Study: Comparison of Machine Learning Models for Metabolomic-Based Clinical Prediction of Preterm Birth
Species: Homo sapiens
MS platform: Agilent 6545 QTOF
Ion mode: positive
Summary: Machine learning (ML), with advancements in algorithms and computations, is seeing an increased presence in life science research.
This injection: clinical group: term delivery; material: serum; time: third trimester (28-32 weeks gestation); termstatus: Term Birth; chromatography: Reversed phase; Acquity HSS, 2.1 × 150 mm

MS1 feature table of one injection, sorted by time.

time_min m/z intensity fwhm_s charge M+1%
4.72 750.425 8.2e2 20 - -
4.72 223.110 6.6e2 3 - -
4.73 452.736 3.0e3 4 2 53
4.73 784.448 1.3e3 10 2 52
4.73 697.424 9.6e2 14 - -
4.73 265.121 6.6e2 2 - -
4.73 885.516 5.6e2 10 - -
4.74 678.396 1.5e3 17 - -
4.74 219.099 1.0e3 4 - -
4.74 782.943 9.1e2 11 - -
4.74 726.415 7.6e2 15 - -
4.74 805.961 7.0e2 12 - -
4.74 172.133 5.8e2 5 - -
4.74 752.959 6.2e2 12 2 108
4.74 776.454 5.7e2 25 - -
4.75 279.096 1.4e3 3 - -
4.75 774.943 1.3e3 11 1 64
4.75 216.100 9.1e2 3 - -
4.75 432.244 6.0e2 14 - -
4.75 677.398 4.3e3 9 - -
4.75 783.947 1.5e3 11 - -
4.75 608.756 1.3e3 3 2 56
4.75 921.429 1.1e3 3 - -
4.75 461.219 9.6e2 3 2 55
4.75 411.495 9.5e2 3 3 56
4.75 734.423 6.4e2 23 - -
4.75 708.918 6.0e2 11 - -
4.75 726.917 5.7e2 17 - -
4.76 168.138 2.3e3 3 - -
4.76 830.477 1.8e3 14 2 67
4.76 839.481 1.7e3 11 - -
4.76 597.765 1.6e3 3 2 64
4.76 414.235 1.3e3 20 - -
4.76 783.444 8.4e2 11 - -
4.76 642.871 7.1e2 12 2 93
4.76 716.410 6.9e2 14 - -
4.76 289.160 6.7e2 9 - -
4.76 424.732 6.7e2 12 - -
4.76 417.251 6.5e2 11 - -
4.76 405.759 2.2e3 11 2 45
4.76 592.345 1.7e3 6 1 36
4.76 253.140 1.6e3 7 - -
4.76 427.740 7.9e2 12 2 57
4.76 451.217 7.6e2 3 - -
4.76 544.712 7.0e2 3 2 55
4.77 525.739 2.0e3 3 2 58
4.77 329.156 1.2e3 5 - -
4.77 502.309 6.1e2 10 - -
4.77 218.115 1.3e3 3 - -
4.77 416.750 1.0e3 11 - -
4.77 810.505 7.5e2 11 - -
4.77 382.485 7.0e2 3 3 57
4.77 536.729 6.5e2 3 2 58
4.77 861.996 6.0e2 14 - -
4.77 495.275 6.0e2 4 - -
4.78 251.125 3.3e3 10 1 14
4.78 239.088 3.0e3 3 - -
4.78 839.983 1.2e3 9 1 30
4.78 363.478 1.1e3 3 3 59
4.78 554.250 9.6e2 4 2 51
4.78 792.401 7.8e2 4 - -
4.78 126.593 6.4e2 3 - -
4.78 790.953 6.2e2 16 - -
4.79 808.488 5.9e2 13 2 89
4.79 251.175 3.8e3 3 1 13
4.79 209.114 3.0e3 4 - -
4.79 121.088 1.5e3 3 - -
4.79 838.479 1.0e3 14 2 69
4.79 791.798 9.6e2 5 - -
4.79 698.407 9.3e2 14 - -
4.79 281.097 8.1e2 5 - -
4.80 666.270 2.0e3 3 2 55
4.80 391.192 1.7e3 6 - -
4.80 791.997 1.3e3 4 - -
4.80 792.200 9.8e2 4 - -
4.80 231.099 6.8e2 8 - -
4.80 917.028 6.3e2 11 1 71
4.80 211.143 2.2e3 3 - -
4.80 655.279 1.5e3 4 2 68
4.80 685.102 1.4e3 4 - -
4.80 895.015 1.2e3 11 2 103
4.80 684.852 9.6e2 4 2 110
4.80 449.838 9.3e2 3 3 69
4.80 840.485 7.6e2 12 - -
4.80 781.950 7.5e2 13 - -
4.80 845.490 7.0e2 21 - -
4.80 827.477 6.0e2 18 - -
4.81 161.057 1.8e3 4 - -
4.81 886.512 1.3e3 14 2 65
4.81 451.681 6.6e2 3 2 55
4.81 674.252 5.9e2 3 2 74
4.81 864.407 2.8e3 3 1 34
4.81 676.669 1.5e3 4 3 113
4.81 432.708 1.0e3 3 2 54
4.81 819.418 7.0e2 6 - -
4.81 539.667 6.2e2 10 - -
4.81 973.063 5.7e2 14 - -
4.82 446.295 3.3e3 3 1 21
4.82 165.089 2.4e3 4 - -
4.82 249.109 1.5e3 7 - -
4.82 789.464 1.3e3 17 - -
4.82 459.244 9.2e2 3 2 47
4.82 429.267 7.9e2 3 - -
4.82 565.225 7.5e2 3 2 53
4.82 576.215 6.8e2 3 - -
4.82 896.018 6.7e2 11 2 59
4.82 791.458 6.6e2 17 - -
4.82 902.524 6.3e2 16 - -
4.82 638.383 6.3e2 25 - -
4.82 595.347 5.7e2 22 - -
4.82 655.735 1.4e3 8 - -
4.82 483.275 1.3e3 15 - -
4.82 655.935 8.4e2 6 - -
4.82 655.335 8.0e2 6 - -
4.82 576.351 7.1e2 12 1 50
4.82 197.116 7.1e2 7 - -
4.82 901.524 6.4e2 20 - -
4.83 475.324 3.6e3 3 1 22
4.83 272.185 3.1e3 3 1 14
4.83 613.339 2.7e3 3 1 26
4.83 580.345 1.8e3 7 1 39
4.83 950.549 1.3e3 12 2 92
4.83 886.011 1.0e3 11 - -
4.83 917.527 9.0e2 14 - -
4.83 753.938 7.4e2 9 1 64
4.83 749.448 7.2e2 19 - -
4.83 203.067 5.6e2 6 - -
4.84 318.164 1.8e3 3 2 24
4.84 191.068 1.8e3 4 - -
4.84 123.081 1.4e3 5 - -
4.84 215.125 1.3e3 6 - -
4.84 594.844 1.1e3 15 - -
4.84 655.534 1.1e3 6 - -
4.84 894.013 8.0e2 12 - -
4.84 819.164 7.5e2 7 2 67
4.84 480.266 7.1e2 14 - -
4.84 180.045 6.8e2 3 - -
4.84 957.574 3.7e3 17 1 51
4.84 788.466 2.4e3 14 - -
4.84 941.544 1.5e3 14 2 66
4.84 455.261 1.1e3 3 - -
4.84 527.817 1.0e3 14 - -
4.84 949.548 8.4e2 16 2 81
4.84 151.075 6.8e2 4 - -
4.84 837.483 6.8e2 17 2 82
4.84 233.114 5.8e2 5 - -
4.85 194.115 3.1e3 12 - -
4.85 535.800 6.6e2 13 2 54
4.85 297.180 1.4e3 4 - -
4.85 894.513 9.8e2 12 - -
4.85 247.055 8.8e2 6 - -
4.86 201.112 9.1e2 4 - -
4.86 754.440 8.1e2 11 - -
4.86 483.776 8.0e2 12 - -
4.86 698.906 5.9e2 13 - -
4.86 225.110 4.2e3 6 1 11
4.86 516.826 1.4e3 13 - -
4.86 98.044 8.1e2 3 - -
4.86 948.550 7.0e2 18 2 86
4.86 543.313 6.6e2 24 - -
4.86 576.690 6.0e2 12 - -
4.86 902.020 6.0e2 13 - -
4.87 207.099 2.9e3 3 - -
4.87 472.284 1.3e3 12 2 56
4.87 613.375 6.3e2 12 3 88
4.87 461.293 1.8e3 12 2 57
4.87 997.580 1.1e3 12 - -
4.88 692.414 6.7e2 22 - -
4.88 352.164 2.8e3 3 1 18
4.88 181.084 2.1e3 4 - -
4.88 372.225 1.4e3 3 - -
4.88 315.134 7.2e2 3 - -
4.89 153.055 2.2e3 4 - -
4.89 140.107 1.5e3 3 - -
4.89 162.089 9.4e2 3 - -
4.89 650.734 6.6e2 9 - -
4.89 809.973 6.5e2 11 - -
4.90 182.088 7.3e2 6 - -
4.90 687.418 6.8e2 11 3 91
4.90 703.413 1.6e3 11 1 42
4.91 899.533 1.6e3 15 1 61
4.91 997.078 8.2e2 11 1 83
4.91 528.319 7.6e2 14 - -
4.91 233.078 3.4e3 3 1 12
4.91 538.809 1.7e3 12 2 68
4.91 483.289 1.5e3 3 - -
4.91 317.156 1.5e3 9 - -
4.91 809.474 8.1e2 13 - -
4.91 227.088 8.0e2 7 - -
4.91 844.491 7.2e2 29 - -
4.91 583.853 6.2e2 15 - -
4.91 167.107 5.9e2 9 - -
4.91 591.336 5.7e2 16 - -
4.91 601.351 5.6e2 17 2 70
4.92 517.328 9.8e2 14 - -
4.92 221.078 1.8e3 4 - -
4.92 486.189 8.9e2 4 2 58
4.92 769.453 5.7e2 26 - -
4.93 199.094 3.9e3 3 - -
4.93 340.177 1.8e3 3 2 27
4.93 594.344 1.7e3 16 - -
4.93 649.877 1.5e3 15 1 39
4.93 657.369 1.3e3 3 1 45
4.93 971.371 9.2e2 3 1 46
4.93 920.541 7.2e2 14 2 85
4.93 638.886 6.8e2 13 - -
4.93 199.130 6.6e2 4 - -
4.93 815.485 6.0e2 17 - -
4.93 810.478 5.8e2 13 - -
4.93 702.406 5.8e2 15 - -
4.93 572.360 1.2e3 15 2 67
4.93 636.371 9.8e2 19 - -
4.93 217.154 8.0e2 4 - -
4.93 956.557 5.8e2 17 - -
4.93 128.547 5.8e2 3 - -
4.94 435.218 8.7e2 6 - -
4.94 383.195 6.4e2 4 - -
4.94 178.086 6.4e2 4 - -
4.94 646.869 5.7e2 15 - -
4.95 109.064 2.2e3 4 - -
4.95 583.351 8.4e2 16 - -
4.95 639.387 7.0e2 17 2 48
4.95 865.006 5.9e2 13 2 117
4.96 288.033 2.2e3 3 - -
4.96 169.086 2.0e3 3 - -
4.96 705.413 1.8e3 16 2 73
4.96 329.156 1.7e3 4 - -
4.96 490.320 1.2e3 3 - -
4.96 627.894 9.1e2 15 - -
4.96 124.533 8.5e2 4 - -
4.96 238.143 6.5e2 3 - -
4.96 414.200 6.2e2 3 - -
4.96 724.779 5.9e2 9 - -
4.96 694.417 7.0e2 18 - -
4.96 466.269 5.9e2 4 - -
4.97 140.094 2.5e3 3 - -
4.97 265.104 1.2e3 5 - -
4.97 359.166 8.9e2 4 - -
4.97 183.101 6.8e2 4 - -
4.97 121.088 6.7e2 3 - -
4.97 279.181 2.9e3 3 1 19
4.97 566.329 8.8e2 3 - -
4.97 628.394 8.7e2 13 - -
4.97 712.418 7.4e2 16 - -
4.97 976.574 7.2e2 11 - -
4.97 803.480 6.8e2 22 - -
4.97 921.545 6.2e2 14 - -
4.97 210.110 6.1e2 5 - -
4.98 650.382 1.5e3 17 - -
4.98 742.302 1.1e3 3 1 41
4.98 802.480 8.3e2 21 - -
4.98 739.457 6.6e2 10 - -
4.98 465.265 2.3e3 5 - -
4.98 814.481 9.5e2 16 - -
4.99 165.089 2.0e3 3 - -
4.99 750.451 7.0e2 17 - -
5.00 196.094 1.2e3 5 - -
5.00 281.098 8.9e2 4 - -
5.00 654.383 6.0e2 31 - -
5.00 231.122 5.9e2 3 - -
5.00 271.114 2.1e3 4 - -
5.00 207.099 2.0e3 5 - -
5.00 179.065 1.4e3 4 - -
5.00 761.948 7.4e2 14 - -
5.00 323.122 6.3e2 3 - -
5.00 738.960 5.9e2 16 1 56
5.01 760.945 1.6e3 13 2 105
5.01 683.427 8.1e2 16 - -
5.01 860.513 6.4e2 22 - -
5.01 816.481 1.9e3 14 2 85
5.01 175.073 1.3e3 3 - -
5.01 955.559 6.2e2 27 - -
5.02 372.225 1.1e3 3 - -
5.02 691.413 9.5e2 22 - -
5.02 706.415 7.9e2 19 - -
5.02 109.101 4.0e3 3 - -
5.02 105.033 1.7e3 4 - -
5.02 362.189 1.4e3 4 2 40
5.02 219.062 1.4e3 3 - -
5.02 683.929 7.5e2 12 - -
5.02 747.439 7.5e2 24 1 59
5.02 880.518 5.6e2 21 - -
5.03 131.002 7.2e2 4 - -
5.03 817.482 9.5e2 14 - -
5.03 701.394 5.7e2 3 - -
5.04 235.094 3.9e3 3 1 12
5.04 872.013 1.6e3 12 - -
5.04 928.550 1.1e3 13 - -
5.05 153.091 2.2e3 4 - -
5.05 257.099 1.7e3 4 - -
5.05 125.541 1.2e3 3 - -
5.05 171.101 8.1e2 8 - -
5.05 167.038 7.7e2 3 - -
5.05 215.127 1.5e3 4 - -
5.05 114.092 1.4e3 4 - -
5.06 247.093 3.7e3 3 - -
5.06 873.517 6.2e2 21 - -
5.06 253.140 1.1e3 17 - -
5.07 361.182 1.4e3 8 - -
5.07 983.081 1.2e3 13 1 80
5.07 768.455 6.3e2 19 - -
5.07 199.094 4.3e3 3 1 10
5.07 872.516 1.9e3 12 - -
5.07 219.099 1.9e3 4 - -
5.07 927.549 1.7e3 13 2 95
5.07 873.015 8.8e2 14 - -
5.07 925.549 7.2e2 19 - -
5.08 983.583 1.8e3 13 1 34
5.08 479.245 6.2e2 6 - -
5.09 221.115 4.1e3 5 1 12
5.09 177.089 2.1e3 4 - -
5.09 509.291 1.3e3 5 1 30
5.09 124.557 1.0e3 6 - -
5.09 279.083 9.8e2 3 - -
5.09 823.486 6.5e2 18 - -
5.10 335.136 3.0e3 5 1 15
5.10 199.130 5.6e2 4 - -
5.11 384.203 1.0e3 4 2 33
5.11 239.089 2.7e3 8 - -
5.11 189.088 2.5e3 3 - -
5.11 913.546 5.7e2 22 - -
5.12 145.070 2.4e3 6 - -
5.12 125.096 7.8e2 5 - -
5.12 934.553 6.7e2 16 - -
5.12 212.059 6.3e2 6 - -
5.12 287.146 1.3e3 16 - -
5.13 207.063 3.7e3 3 1 16
5.13 990.588 7.4e2 15 - -
5.14 483.292 1.1e3 3 1 30
5.14 935.055 5.8e2 13 - -
5.14 674.256 6.8e2 3 2 62
5.14 663.266 6.1e2 3 2 80
5.15 300.216 1.7e3 3 - -
5.15 594.360 9.4e2 4 1 36
5.16 109.101 1.1e3 4 - -
5.16 251.088 1.4e3 3 - -
5.16 682.239 6.1e2 4 2 71
5.17 269.099 2.6e3 3 1 13
5.17 157.133 6.5e2 3 - -
5.18 583.328 2.0e3 3 1 19
5.18 256.165 9.7e2 3 - -
5.19 291.111 1.8e3 11 - -
5.19 249.109 1.5e3 8 - -
5.19 406.215 1.1e3 4 2 31
5.19 164.104 9.7e2 4 - -
5.19 240.121 9.6e2 3 - -
5.19 131.085 6.5e2 3 - -
5.20 150.091 8.9e2 6 - -
5.20 553.317 7.1e2 5 - -
5.20 608.375 6.7e2 4 1 42
5.21 269.135 2.1e3 6 - -
5.21 267.156 8.1e2 3 - -
5.21 190.081 3.8e3 3 1 9
5.21 210.065 3.5e3 3 1 11
5.21 405.208 1.5e3 7 - -
5.21 299.182 8.7e2 6 - -
5.21 210.111 5.6e2 4 - -
5.22 135.044 1.3e3 4 - -
5.22 207.099 3.7e3 3 1 10
5.22 107.513 9.0e2 3 - -
5.23 263.125 8.6e2 4 - -
5.23 194.117 7.8e2 3 - -
5.23 135.080 6.1e2 6 - -
5.24 317.192 3.0e3 9 - -
5.24 207.159 1.5e3 11 - -
5.24 123.057 1.2e3 10 - -
5.24 312.143 6.9e2 3 - -
5.25 316.172 9.7e2 5 - -
5.25 243.120 1.8e3 6 1 15
5.25 728.749 7.6e2 4 2 75
5.25 731.757 7.1e2 4 2 71
5.25 725.742 6.6e2 3 2 56
5.26 283.114 2.0e3 4 - -
5.27 428.229 7.4e2 3 2 43
5.27 222.110 6.1e2 4 - -
5.28 297.130 1.2e3 4 - -
5.28 279.120 1.8e3 5 - -
5.28 386.240 1.0e3 5 - -
5.29 497.308 7.6e2 7 - -
5.29 186.149 7.2e2 7 - -
5.29 627.354 5.8e2 3 - -
5.29 231.158 4.3e3 3 1 12
5.29 208.130 1.9e3 5 1 16
5.30 343.171 3.6e3 5 1 12
5.30 295.151 1.6e3 11 - -
5.30 206.115 1.2e3 4 - -
5.30 144.062 6.9e2 3 - -
5.33 329.156 6.7e2 6 - -
5.33 184.206 6.0e2 4 - -
5.33 450.241 8.3e2 4 - -
5.34 479.281 4.3e3 7 1 18
5.34 223.093 1.6e3 5 - -
5.34 327.177 5.9e2 11 - -
5.34 228.129 5.9e2 6 - -
5.35 231.023 2.1e3 3 - -
5.35 321.130 2.0e3 8 1 18
5.35 267.156 1.4e3 4 - -
5.35 449.234 1.1e3 7 - -
5.36 221.114 2.5e3 5 - -
5.36 245.114 1.1e3 4 - -
